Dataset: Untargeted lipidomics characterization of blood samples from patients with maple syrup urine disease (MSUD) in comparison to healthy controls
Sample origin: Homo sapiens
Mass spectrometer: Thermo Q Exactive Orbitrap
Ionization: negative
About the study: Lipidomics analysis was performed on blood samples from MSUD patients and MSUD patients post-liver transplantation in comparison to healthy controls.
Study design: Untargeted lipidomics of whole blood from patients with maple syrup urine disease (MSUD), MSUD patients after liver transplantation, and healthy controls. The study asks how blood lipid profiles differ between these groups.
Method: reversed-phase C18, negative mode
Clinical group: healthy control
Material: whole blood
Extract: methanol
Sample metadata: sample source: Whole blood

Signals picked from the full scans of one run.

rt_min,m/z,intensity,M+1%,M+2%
3.08,535.3588,9.3e4,-,-
3.10,800.5463,2.3e5,-,-
3.10,391.3582,1.7e5,36,-
3.10,223.0195,7.7e4,-,-
3.10,199.1332,6.3e4,-,-
3.12,805.6076,9.6e4,-,-
3.12,419.2561,5.2e4,-,-
3.14,749.5121,1.9e5,-,-
3.15,515.3891,1.2e5,-,-
3.15,960.0266,1.1e5,-,-
3.15,379.3580,1.1e5,-,-
3.17,733.5209,2.3e5,-,-
3.17,467.4102,1.0e5,-,-
3.19,676.4958,2.4e5,-,-
3.19,236.9708,2.0e5,-,-
3.19,313.0784,2.0e5,-,-
3.19,327.1802,1.8e5,-,-
3.19,158.9379,1.3e5,-,-
3.19,203.0222,1.3e5,-,-
3.19,916.6016,1.3e5,-,-
3.19,327.2331,1.2e5,-,-
3.19,735.5347,8.9e4,-,-
3.19,239.0772,8.0e4,-,-
3.19,273.0978,7.2e4,-,-
3.19,245.1027,7.1e4,-,-
3.19,297.0469,6.7e4,-,-
3.21,667.5148,1.8e5,-,-
3.21,709.5184,1.8e5,-,-
3.21,309.1742,1.2e5,-,-
3.21,173.0444,7.0e4,-,-
3.23,734.5148,2.3e5,-,-
3.23,481.4261,1.7e5,-,-
3.25,461.3487,1.0e5,-,-
3.25,918.6211,8.0e4,-,-
3.27,821.5661,1.7e5,-,-
3.27,1490.0566,1.4e5,-,-
3.27,838.5971,1.4e5,-,-
3.27,726.5803,1.3e5,-,-
3.28,778.5367,1.4e5,-,-
3.28,305.2484,7.2e4,-,-
